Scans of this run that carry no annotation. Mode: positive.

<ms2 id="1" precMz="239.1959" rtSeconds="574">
<peak_mz>95.084 97.027 97.064 105.069 107.084 109.100 111.043 112.047 113.059 121.064 121.100 125.059 127.075 139.075 197.153 223.169 224.172 237.185</peak_mz>
<rel_int>24.4 8.0 15.4 6.6 17.3 9.3 100.0 6.5 40.5 7.1 9.0 17.9 8.9 6.7 7.9 98.6 14.6 20.1</rel_int>
</ms2>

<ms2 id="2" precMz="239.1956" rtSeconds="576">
<peak_mz>95.048 95.084 97.027 97.063 107.084 109.100 111.043 112.047 113.059 121.064 121.100 125.059 127.075 139.075 197.153 223.169 224.172 237.185</peak_mz>
<rel_int>6.3 26.2 8.3 16.6 17.9 9.7 100.0 7.0 41.9 7.4 9.2 17.3 9.1 7.0 8.5 97.0 13.9 19.9</rel_int>
</ms2>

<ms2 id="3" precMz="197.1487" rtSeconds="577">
<peak_mz>95.047 95.084 97.098 98.059 99.042 105.094 107.048 109.063 109.100 111.043 121.100 124.111 127.079 129.069 135.114 139.078 154.073 166.091</peak_mz>
<rel_int>71.4 55.5 31.6 86.0 31.0 28.1 49.1 26.9 46.8 100.0 25.2 34.5 31.6 32.2 29.8 36.3 35.1 26.3</rel_int>
</ms2>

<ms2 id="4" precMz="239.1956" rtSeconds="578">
<peak_mz>95.084 97.027 97.064 105.069 107.084 109.100 111.043 113.059 121.064 121.100 125.059 127.074 137.095 139.075 197.153 223.169 224.173 237.185</peak_mz>
<rel_int>25.1 7.8 16.0 6.5 17.3 9.4 100.0 39.2 6.7 9.5 17.6 8.6 6.3 6.7 7.7 94.2 13.4 19.5</rel_int>
</ms2>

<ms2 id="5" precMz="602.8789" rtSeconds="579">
<peak_mz>102.066 117.090 124.080 133.085 146.093 159.092 177.112 239.200 311.258 397.783 482.312 482.811 490.825 491.324 491.829 497.832 498.331 602.882</peak_mz>
<rel_int>44.8 10.3 42.4 78.3 20.1 12.7 16.1 14.8 28.8 24.7 14.9 12.2 100.0 52.4 21.4 14.3 10.6 41.3</rel_int>
</ms2>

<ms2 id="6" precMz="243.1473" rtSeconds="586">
<peak_mz>95.084 97.063 107.084 109.100 111.043 112.047 113.059 121.100 125.059 127.075 197.154 223.169 224.172 237.185 239.200 240.204 241.206</peak_mz>
<rel_int>6.2 3.8 4.5 2.2 25.6 2.7 10.1 2.5 4.4 2.2 2.2 23.1 5.6 4.8 100.0 26.6 3.2</rel_int>
</ms2>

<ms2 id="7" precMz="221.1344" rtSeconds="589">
<peak_mz>95.083 97.028 97.063 102.930 107.084 109.064 109.100 111.043 113.058 119.086 121.062 125.059 131.086 183.135 190.077 191.084 192.093 209.153</peak_mz>
<rel_int>7.6 11.8 17.1 6.1 23.7 6.4 6.4 100.0 26.4 7.4 7.1 17.9 7.0 12.1 7.2 26.0 6.4 53.8</rel_int>
</ms2>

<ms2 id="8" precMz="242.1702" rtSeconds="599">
<peak_mz>95.084 97.027 97.064 107.084 109.100 111.043 112.047 113.059 121.101 125.059 127.075 197.153 223.169 224.173 237.185 239.200 240.204</peak_mz>
<rel_int>6.6 2.0 4.1 4.8 2.6 26.5 2.2 10.3 2.3 4.5 2.0 2.5 24.6 4.6 5.0 100.0 21.8</rel_int>
</ms2>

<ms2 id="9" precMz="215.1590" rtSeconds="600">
<peak_mz>95.015 95.048 98.058 102.005 119.961 121.061 125.070 126.043 129.069 154.073 159.076 160.084 165.069 167.076 183.149 187.096 191.083 192.093</peak_mz>
<rel_int>16.1 14.5 100.0 17.7 19.4 15.6 24.7 15.6 15.1 26.9 18.3 17.2 28.0 18.8 15.1 24.2 36.0 16.7</rel_int>
</ms2>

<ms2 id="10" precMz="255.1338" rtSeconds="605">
<peak_mz>95.084 97.027 99.043 103.053 105.069 107.048 111.043 113.059 117.069 121.064 125.059 151.075 165.071 183.080 225.089 226.099 237.186 253.216</peak_mz>
<rel_int>5.3 5.0 6.2 4.8 37.5 8.6 14.9 6.2 5.6 9.9 6.9 5.2 5.5 5.6 4.8 14.3 14.3 100.0</rel_int>
</ms2>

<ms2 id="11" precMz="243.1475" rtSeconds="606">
<peak_mz>95.084 97.064 107.084 109.100 111.043 112.046 113.059 121.100 125.059 127.074 197.153 223.169 224.173 237.185 239.200 240.204 241.207</peak_mz>
<rel_int>6.8 3.7 4.4 2.3 25.4 3.2 10.0 2.4 4.1 2.1 2.5 23.6 5.4 4.4 100.0 27.1 3.2</rel_int>
</ms2>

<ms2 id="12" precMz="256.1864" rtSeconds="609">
<peak_mz>95.085 97.027 97.063 99.043 105.069 109.100 111.043 113.059 117.068 125.059 139.075 159.080 167.072 217.122 237.185 251.201 253.217 254.219</peak_mz>
<rel_int>3.6 3.7 2.9 7.9 6.6 2.9 14.3 7.5 3.7 2.8 3.0 3.4 3.7 5.4 5.9 3.5 100.0 24.7</rel_int>
</ms2>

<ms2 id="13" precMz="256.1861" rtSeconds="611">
<peak_mz>95.048 95.085 97.028 99.043 105.068 111.042 113.058 114.063 117.068 125.059 131.084 159.080 167.073 217.124 237.185 253.216 254.219 256.190</peak_mz>
<rel_int>6.6 5.3 4.6 11.1 6.2 19.3 5.0 3.6 3.6 3.2 3.9 5.5 3.3 3.6 16.3 100.0 24.2 3.7</rel_int>
</ms2>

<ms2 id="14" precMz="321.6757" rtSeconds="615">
<peak_mz>95.048 97.098 97.966 109.096 111.043 125.097 131.049 141.071 162.972 174.988 223.168 224.174 239.202 240.204 241.204 279.231 305.195 307.227</peak_mz>
<rel_int>5.2 4.1 4.2 4.3 6.1 4.1 4.3 3.6 4.0 3.4 6.7 8.4 80.1 100.0 11.4 6.4 3.3 3.8</rel_int>
</ms2>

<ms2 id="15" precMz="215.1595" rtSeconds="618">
<peak_mz>96.090 102.913 103.052 106.073 111.044 114.088 115.055 115.099 118.943 126.041 133.969 142.040 153.021 154.074 155.083 165.069 191.084 192.092</peak_mz>
<rel_int>18.7 17.0 24.0 19.3 17.5 24.0 35.7 29.2 17.0 17.0 22.2 18.1 17.5 40.9 19.3 32.7 100.0 38.6</rel_int>
</ms2>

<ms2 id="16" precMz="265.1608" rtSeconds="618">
<peak_mz>95.084 97.027 97.064 105.068 107.085 109.063 109.100 111.043 119.085 121.100 123.080 125.059 137.096 139.076 191.085 209.152 211.169 237.185</peak_mz>
<rel_int>50.3 45.5 17.4 16.3 30.6 47.3 22.6 34.4 21.0 26.8 28.3 81.5 17.0 23.4 18.5 21.9 100.0 85.3</rel_int>
</ms2>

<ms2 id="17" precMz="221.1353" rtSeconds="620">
<peak_mz>103.052 110.072 111.044 113.061 121.065 134.957 137.960 141.090 152.954 165.070 166.105 183.138 191.087 192.091 202.079 204.090 205.097 209.154</peak_mz>
<rel_int>25.2 20.6 45.9 17.0 15.1 24.8 15.1 17.0 23.4 14.2 13.8 22.5 100.0 65.6 18.8 21.1 18.8 27.1</rel_int>
</ms2>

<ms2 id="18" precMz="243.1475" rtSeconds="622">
<peak_mz>95.084 97.064 107.085 109.100 111.043 112.047 113.059 125.059 197.154 223.169 224.173 237.185 239.200 240.204 241.206</peak_mz>
<rel_int>6.6 3.7 4.2 2.4 26.0 2.8 11.2 4.3 3.2 22.4 6.2 3.6 100.0 25.9 2.5</rel_int>
</ms2>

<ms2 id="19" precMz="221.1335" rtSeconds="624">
<peak_mz>105.036 105.067 107.048 107.084 111.042 112.086 113.075 113.940 114.006 134.954 147.063 166.071 178.082 189.066 190.080 191.086 192.093 193.098</peak_mz>
<rel_int>19.9 17.9 30.1 21.2 44.2 20.5 19.2 18.6 17.9 40.4 32.1 20.5 28.2 34.0 53.9 100.0 33.3 19.2</rel_int>
</ms2>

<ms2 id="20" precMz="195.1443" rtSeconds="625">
<peak_mz>95.047 95.085 96.043 97.009 98.057 100.988 107.049 109.010 111.044 116.974 126.040 130.049 135.043 149.106 153.065 154.070 167.056 169.133</peak_mz>
<rel_int>21.3 48.1 36.9 25.0 100.0 26.2 33.7 17.5 40.6 22.5 17.5 18.8 70.0 32.5 25.0 25.6 18.8 17.5</rel_int>
</ms2>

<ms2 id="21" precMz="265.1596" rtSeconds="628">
<peak_mz>95.049 95.084 97.027 99.043 107.048 107.083 109.064 109.100 111.043 123.079 125.060 191.086 192.091 195.138 197.154 209.153 211.170 225.185</peak_mz>
<rel_int>28.4 42.6 61.2 31.5 31.5 55.5 53.0 33.8 100.0 26.5 27.8 44.8 27.4 22.1 40.4 32.5 87.4 36.9</rel_int>
</ms2>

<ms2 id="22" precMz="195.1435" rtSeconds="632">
<peak_mz>95.086 97.062 98.059 105.068 107.049 109.103 124.111 126.979 135.043 143.028 149.107 154.055 154.073 158.089 169.134 183.082 189.068 192.087</peak_mz>
<rel_int>57.3 32.3 100.0 34.7 65.3 26.6 29.8 33.1 92.7 30.6 25.0 30.6 82.3 25.0 42.7 35.5 24.2 30.6</rel_int>
</ms2>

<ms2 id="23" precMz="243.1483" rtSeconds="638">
<peak_mz>95.085 97.027 98.059 111.043 112.046 113.057 120.080 121.063 135.081 141.085 154.072 165.067 197.155 198.158 223.166 224.172 239.201 240.204</peak_mz>
<rel_int>19.7 9.6 14.6 31.3 13.4 11.4 22.3 5.3 6.7 5.1 5.1 7.0 15.7 8.5 17.8 9.9 100.0 32.6</rel_int>
</ms2>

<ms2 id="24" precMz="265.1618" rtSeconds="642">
<peak_mz>95.084 97.027 97.063 97.099 105.068 107.085 109.099 111.043 112.047 113.058 114.060 125.058 127.075 149.132 223.170 225.186 251.201 252.204</peak_mz>
<rel_int>11.2 15.4 16.3 19.6 12.3 12.5 9.6 82.5 10.0 50.2 8.5 21.9 8.8 8.5 13.1 17.7 100.0 16.9</rel_int>
</ms2>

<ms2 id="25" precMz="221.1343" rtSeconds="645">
<peak_mz>95.952 97.062 103.057 105.044 107.049 110.059 111.043 121.063 134.957 135.113 139.069 143.968 161.112 179.062 183.139 191.087 193.091 219.098</peak_mz>
<rel_int>16.1 13.5 21.9 15.1 16.7 13.5 20.8 15.1 15.6 19.3 15.1 17.2 14.6 15.1 14.6 100.0 31.8 14.1</rel_int>
</ms2>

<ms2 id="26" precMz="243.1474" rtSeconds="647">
<peak_mz>95.085 105.068 107.085 111.044 112.046 113.058 120.080 121.064 121.101 151.108 154.071 197.152 198.155 223.169 224.170 239.201 240.203 241.204</peak_mz>
<rel_int>18.5 9.2 7.4 30.3 5.6 11.4 13.2 6.6 7.8 6.3 7.5 7.2 6.5 33.8 6.8 100.0 28.1 6.0</rel_int>
</ms2>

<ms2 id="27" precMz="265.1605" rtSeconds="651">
<peak_mz>97.026 97.064 100.979 107.084 109.065 109.101 111.043 111.080 113.059 125.059 131.086 155.987 170.914 175.941 192.093 225.186 251.200 252.206</peak_mz>
<rel_int>15.7 12.7 16.3 14.7 18.0 17.7 100.0 25.7 23.7 22.7 16.7 14.0 16.0 14.0 22.7 17.3 100.0 14.7</rel_int>
</ms2>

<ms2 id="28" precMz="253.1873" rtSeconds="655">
<peak_mz>103.053 105.069 109.065 111.042 113.060 115.054 121.061 123.080 125.055 130.066 137.073 145.070 165.067 188.070 215.090 237.185 238.189 251.200</peak_mz>
<rel_int>57.1 37.1 71.4 100.0 45.7 40.0 67.1 38.6 40.0 37.1 44.3 40.0 44.3 55.7 40.0 71.4 37.1 89.9</rel_int>
</ms2>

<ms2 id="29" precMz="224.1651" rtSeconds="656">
<peak_mz>95.047 95.093 98.933 108.058 111.023 120.002 121.066 122.084 125.066 137.010 143.003 143.979 159.036 192.090 196.083 196.976 204.090 209.151</peak_mz>
<rel_int>69.8 72.1 83.7 74.4 62.8 95.4 100.0 81.4 74.4 93.0 62.8 67.4 79.1 72.1 69.8 65.1 62.8 67.4</rel_int>
</ms2>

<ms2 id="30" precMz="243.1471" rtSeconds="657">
<peak_mz>95.048 97.027 98.058 107.085 111.042 113.058 115.054 116.972 120.078 121.100 139.074 153.067 197.153 198.159 223.169 224.175 239.200 240.205</peak_mz>
<rel_int>9.3 7.9 9.3 10.5 63.1 22.1 9.1 8.5 30.4 12.0 9.5 7.1 20.3 10.7 38.5 6.9 100.0 28.8</rel_int>
</ms2>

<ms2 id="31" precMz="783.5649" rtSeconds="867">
<peak_mz>133.085 301.140 393.297 394.301 395.302 413.266 414.269 415.271</peak_mz>
<rel_int>2.1 3.1 100.0 23.0 3.5 57.0 14.2 2.8</rel_int>
</ms2>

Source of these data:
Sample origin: Photorhabdus or Xenorhabdus
Acquired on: impact
Preparation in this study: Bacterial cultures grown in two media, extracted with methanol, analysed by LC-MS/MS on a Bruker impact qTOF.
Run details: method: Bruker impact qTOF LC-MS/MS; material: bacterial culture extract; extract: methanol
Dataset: PhotoXeno Thai screen
